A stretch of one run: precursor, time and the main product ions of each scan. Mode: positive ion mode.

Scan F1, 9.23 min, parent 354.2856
peak_mz | 103.0520 | 175.0426 | 267.0653 | 291.1470 | 309.1461 | 336.3100 | 337.2001
Abundance | 100 | 71 | 1 | 1 | 4 | 8 | 37

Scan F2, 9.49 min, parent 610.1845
peak_mz | 149.0451 | 167.0553 | 221.0845 | 225.0432 | 239.0950 | 266.9991 | 281.0516 | 285.0099 | 299.0622 | 344.9766 | 355.0703 | 400.9852 | 415.0375 | 418.9953 | 425.1133 | 425.3254 | 481.1753 | 489.0529
Abundance | 16 | 4 | 29 | 3 | 15 | 4 | 15 | 31 | 21 | 5 | 100 | 10 | 9 | 7 | 6 | 3 | 7 | 2

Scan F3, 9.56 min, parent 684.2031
peak_mz | 149.0450 | 167.0554 | 207.0333 | 221.0845 | 223.0649 | 225.0434 | 239.0956 | 266.9976 | 281.0518 | 285.0101 | 299.0625 | 324.9877 | 341.0184 | 355.0703 | 359.0291 | 400.9849 | 418.9927 | 487.4580
Abundance | 46 | 8 | 6 | 40 | 7 | 38 | 18 | 3 | 15 | 37 | 20 | 10 | 64 | 28 | 100 | 15 | 10 | 3

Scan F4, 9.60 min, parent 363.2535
peak_mz | 149.0671 | 155.1228 | 201.1371 | 233.1567 | 247.0246 | 265.1328 | 300.1555 | 303.2197 | 305.2446 | 306.2602 | 317.3029 | 318.2805 | 319.1812 | 321.1424 | 327.1648 | 331.1499 | 345.1837 | 346.1638
Abundance | 20 | 2 | 2 | 3 | 100 | 27 | 7 | 4 | 3 | 2 | 3 | 5 | 3 | 6 | 3 | 3 | 37 | 21

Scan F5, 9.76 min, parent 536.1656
peak_mz | 147.0662 | 149.0451 | 167.0556 | 184.0734 | 221.0847 | 223.0640 | 225.0429 | 239.0950 | 281.0517 | 297.0818 | 299.0623 | 326.9664 | 341.0185 | 344.9770 | 355.0687 | 359.0292 | 415.0374 | 503.1082
Abundance | 3 | 57 | 13 | 2 | 12 | 11 | 4 | 5 | 76 | 2 | 100 | 7 | 10 | 24 | 3 | 15 | 45 | 3

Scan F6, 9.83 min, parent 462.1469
peak_mz | 113.1302 | 123.1452 | 145.0876 | 175.1314 | 213.0912 | 241.1524 | 267.1470 | 332.3426 | 371.2654 | 381.0582 | 383.2495 | 399.2404 | 401.9570 | 403.1680 | 417.3643 | 443.4447 | 444.4217 | 445.0811
Abundance | 2 | 2 | 2 | 2 | 2 | 2 | 2 | 2 | 2 | 3 | 2 | 5 | 2 | 2 | 6 | 3 | 13 | 100

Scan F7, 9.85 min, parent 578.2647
peak_mz | 237.2090 | 265.2088 | 393.1891 | 448.5211 | 449.1436 | 450.0601 | 480.2960 | 489.0173 | 492.8374 | 494.2900 | 497.2269 | 515.3611 | 517.4622 | 520.2990 | 533.1665 | 560.3624 | 561.3483
Abundance | 1 | 1 | 9 | 5 | 100 | 4 | 1 | 1 | 1 | 21 | 1 | 5 | 2 | 2 | 24 | 9 | 4

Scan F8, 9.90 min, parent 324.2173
peak_mz | 139.1391 | 156.8936 | 203.9672 | 207.2483 | 215.2180 | 217.0116 | 224.1425 | 238.8730 | 264.1296 | 268.0850 | 279.0748 | 282.1278 | 283.1070 | 289.2427 | 292.0126 | 306.1245 | 307.1535 | 308.0305
Abundance | 3 | 2 | 2 | 2 | 2 | 2 | 2 | 3 | 7 | 2 | 100 | 3 | 3 | 4 | 3 | 33 | 21 | 2

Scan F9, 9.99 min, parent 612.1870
peak_mz | 149.0449 | 195.0418 | 221.0845 | 222.0844 | 239.0950 | 281.0519 | 285.0099 | 287.0067 | 299.0615 | 301.0593 | 355.0701 | 356.0708 | 357.0679 | 402.9830 | 425.1127 | 481.1761 | 556.1509 | 595.1649
Abundance | 24 | 47 | 26 | 11 | 13 | 12 | 30 | 20 | 17 | 12 | 71 | 31 | 100 | 12 | 23 | 32 | 16 | 11

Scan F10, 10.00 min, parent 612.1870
peak_mz | 195.0884 | 283.1427 | 355.0922 | 356.0674 | 357.0748 | 357.7735 | 371.2104 | 373.1369 | 481.2394 | 531.5116 | 539.3674 | 549.3898 | 556.2275 | 567.3665 | 579.2310 | 594.2584 | 595.2245 | 595.8662
Abundance | 5 | 5 | 57 | 32 | 86 | 9 | 4 | 6 | 12 | 4 | 4 | 4 | 19 | 9 | 9 | 14 | 100 | 4

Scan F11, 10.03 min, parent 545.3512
peak_mz | 195.0211 | 327.1677 | 341.1651 | 373.2374 | 374.2516 | 404.3278 | 421.1920 | 445.3637 | 471.2757 | 482.4539 | 484.8664 | 485.9401 | 487.4709 | 500.1522 | 509.4036 | 527.1649 | 527.7930 | 528.5204
Abundance | 19 | 17 | 26 | 23 | 20 | 26 | 18 | 22 | 19 | 73 | 32 | 29 | 43 | 57 | 32 | 100 | 81 | 21

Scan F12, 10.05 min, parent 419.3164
peak_mz | 127.0806 | 148.9149 | 197.0622 | 265.2903 | 275.1012 | 289.1442 | 293.2003 | 297.1908 | 356.0904 | 358.9669 | 361.3860 | 374.0798 | 383.2045 | 386.2357 | 391.2354 | 401.2293 | 402.2110 | 410.8806
Abundance | 44 | 10 | 5 | 13 | 100 | 4 | 45 | 5 | 13 | 6 | 4 | 19 | 8 | 4 | 4 | 52 | 8 | 4

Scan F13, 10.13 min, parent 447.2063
peak_mz | 141.0345 | 149.0386 | 255.2686 | 273.2567 | 289.0809 | 307.2577 | 311.2676 | 341.1062 | 353.1975 | 353.9327 | 384.1339 | 391.1705 | 392.1039 | 402.1581 | 403.3057 | 429.2440 | 430.1981 | 431.1056
Abundance | 80 | 6 | 8 | 27 | 100 | 28 | 6 | 4 | 36 | 4 | 6 | 64 | 8 | 6 | 4 | 27 | 10 | 87

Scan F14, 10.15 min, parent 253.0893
peak_mz | 69.0893 | 109.0517 | 111.1056 | 141.0950 | 151.1298 | 153.0838 | 169.0827 | 171.0644 | 177.1586 | 193.0484 | 194.9635 | 197.1563 | 207.2223 | 209.1021 | 211.0153 | 217.1196 | 235.1169 | 236.1053
Abundance | 2 | 2 | 7 | 3 | 2 | 3 | 4 | 2 | 3 | 6 | 23 | 6 | 11 | 2 | 35 | 22 | 100 | 3

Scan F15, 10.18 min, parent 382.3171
peak_mz | 103.0648 | 164.1951 | 175.0927 | 252.8679 | 293.2877 | 305.2964 | 319.3578 | 322.2049 | 323.2452 | 324.2729 | 336.2784 | 337.3091 | 338.2767 | 346.2330 | 347.3062 | 350.4050 | 364.3045 | 365.3355
Abundance | 100 | 4 | 48 | 4 | 4 | 5 | 6 | 4 | 5 | 6 | 5 | 47 | 4 | 6 | 7 | 7 | 50 | 59

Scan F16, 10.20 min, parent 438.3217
peak_mz | 133.0222 | 135.1425 | 145.0936 | 147.1411 | 161.1239 | 217.1882 | 231.2313 | 235.2127 | 241.2052 | 277.2350 | 361.2679 | 375.3045 | 378.1347 | 379.1835 | 393.2667 | 403.2438 | 420.2684 | 421.4377
Abundance | 21 | 21 | 12 | 17 | 17 | 78 | 17 | 15 | 12 | 18 | 26 | 30 | 12 | 36 | 100 | 13 | 95 | 53

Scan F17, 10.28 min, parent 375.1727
peak_mz | 263.0471 | 319.1100 | 375.1728
Abundance | 51 | 100 | 50

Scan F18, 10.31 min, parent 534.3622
peak_mz | 319.1098 | 320.1137 | 321.1152 | 375.1725 | 376.1758 | 377.1786 | 431.2358 | 432.2383 | 433.2409 | 488.3029 | 489.3040 | 534.3656
Abundance | 3 | 6 | 4 | 18 | 75 | 100 | 2 | 29 | 59 | 2 | 17 | 2

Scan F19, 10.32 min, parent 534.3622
peak_mz | 431.2394 | 432.2265 | 433.2331 | 461.2362 | 488.3307 | 489.2993 | 490.2849 | 516.3510
Abundance | 1 | 9 | 17 | 1 | 17 | 100 | 2 | 1

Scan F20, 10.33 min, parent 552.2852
peak_mz | 165.0315 | 331.1308 | 339.0406 | 377.0921 | 387.1934 | 395.1019 | 433.1542 | 451.1646
Abundance | 1 | 8 | 2 | 3 | 22 | 31 | 18 | 100

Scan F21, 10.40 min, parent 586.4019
peak_mz | 209.0723 | 269.2157 | 425.3113 | 431.2652 | 465.2419 | 484.5396 | 487.2784 | 495.5847 | 505.4641 | 522.0162 | 523.4669 | 526.2144 | 527.1656 | 528.3976 | 541.5087 | 545.3643 | 568.3252 | 569.3027
Abundance | 4 | 4 | 4 | 17 | 5 | 4 | 100 | 4 | 5 | 4 | 28 | 8 | 4 | 10 | 13 | 13 | 35 | 16

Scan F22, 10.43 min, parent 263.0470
peak_mz | 123.1375 | 147.1555 | 149.0630 | 150.9929 | 163.1774 | 165.1637 | 181.0919 | 183.1601 | 189.1300 | 205.1406 | 217.1774 | 218.9688 | 221.1587 | 221.9693 | 231.0868 | 244.2522 | 245.2329 | 246.1979
Abundance | 10 | 8 | 9 | 5 | 7 | 8 | 6 | 8 | 9 | 17 | 16 | 8 | 7 | 15 | 5 | 11 | 100 | 21

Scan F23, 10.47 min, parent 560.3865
peak_mz | 184.0480 | 258.2638 | 417.2207 | 431.2420 | 443.3933 | 461.3513 | 466.9287 | 487.4290 | 497.2994 | 500.3456 | 515.2402 | 516.2369 | 524.5696 | 525.4036 | 541.7089 | 542.3735 | 543.3403 | 551.5889
Abundance | 13 | 9 | 10 | 8 | 17 | 18 | 8 | 52 | 30 | 10 | 27 | 9 | 7 | 11 | 15 | 54 | 100 | 11

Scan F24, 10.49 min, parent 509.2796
peak_mz | 184.0548 | 449.2249 | 453.2024 | 454.2321 | 464.0902 | 491.1854 | 492.3908
Abundance | 3 | 3 | 100 | 22 | 8 | 12 | 4

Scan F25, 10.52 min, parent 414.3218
peak_mz | 85.0899 | 95.0614 | 97.0804 | 111.1332 | 123.1361 | 137.0104 | 144.9701 | 151.1360 | 193.1062 | 211.0907 | 217.1152 | 235.1203 | 253.2029 | 337.1996 | 351.1527 | 355.2062 | 369.1839 | 396.2104
Abundance | 8 | 10 | 9 | 9 | 11 | 11 | 26 | 6 | 30 | 100 | 20 | 14 | 7 | 10 | 9 | 67 | 10 | 9

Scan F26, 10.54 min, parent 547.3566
peak_mz | 313.3841 | 362.2992 | 405.3756 | 443.3376 | 460.3221 | 484.4194 | 486.4784 | 487.3517 | 488.3537 | 489.4119 | 501.2682 | 502.3452 | 511.5458 | 515.2774 | 528.7006 | 529.3998 | 530.4562 | 538.3977
Abundance | 3 | 11 | 5 | 2 | 2 | 4 | 5 | 26 | 12 | 11 | 4 | 100 | 4 | 12 | 4 | 16 | 2 | 15

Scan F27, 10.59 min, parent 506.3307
peak_mz | 97.0654 | 297.1197 | 302.9685 | 319.1132 | 320.1121 | 321.1130 | 332.7974 | 353.1873 | 363.2108 | 375.1707 | 376.1757 | 377.1786 | 405.1629 | 431.2314 | 432.2381 | 433.2416 | 461.2218 | 489.3049
Abundance | 3 | 2 | 2 | 3 | 4 | 7 | 2 | 12 | 2 | 7 | 56 | 100 | 3 | 2 | 15 | 54 | 43 | 12

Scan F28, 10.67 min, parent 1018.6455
peak_mz | 531.3534 | 532.3499 | 800.5881 | 873.9189 | 878.5814 | 917.0859 | 931.5876 | 934.2631 | 944.4945 | 958.4672 | 970.7876 | 972.0824 | 977.5718 | 982.2437 | 1000.2748 | 1001.0710 | 1001.9342 | 1009.9893
Abundance | 100 | 29 | 18 | 12 | 34 | 29 | 54 | 20 | 17 | 31 | 33 | 20 | 22 | 55 | 54 | 21 | 34 | 40

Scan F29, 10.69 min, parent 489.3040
peak_mz | 136.0897 | 254.1435 | 261.9541 | 266.3313 | 319.1082 | 320.1130 | 321.1156 | 375.1739 | 376.1760 | 377.1786 | 386.3860 | 400.9910 | 432.2374 | 433.2416 | 439.8920 | 461.1759 | 463.2903 | 470.2256
Abundance | 1 | 1 | 1 | 1 | 6 | 20 | 19 | 11 | 65 | 100 | 1 | 2 | 3 | 11 | 1 | 1 | 1 | 1

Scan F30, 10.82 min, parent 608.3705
peak_mz | 267.2585 | 325.1890 | 503.3474 | 507.2624 | 510.4374 | 521.3973 | 527.4196 | 533.4878 | 545.4156 | 547.3969 | 549.2134 | 550.5931 | 552.2184 | 553.2169 | 563.2808 | 573.0857 | 590.2411 | 591.3330
Abundance | 24 | 17 | 22 | 19 | 32 | 17 | 31 | 17 | 18 | 21 | 22 | 20 | 53 | 47 | 35 | 19 | 48 | 100

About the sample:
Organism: Mus musculus
Instrument: LTQ Orbitrap Velos Pro
Method: lipidomics LC-MS/MS positive mode, LTQ Orbitrap Velos Pro
Material: lung
Time: 2 days
Dataset: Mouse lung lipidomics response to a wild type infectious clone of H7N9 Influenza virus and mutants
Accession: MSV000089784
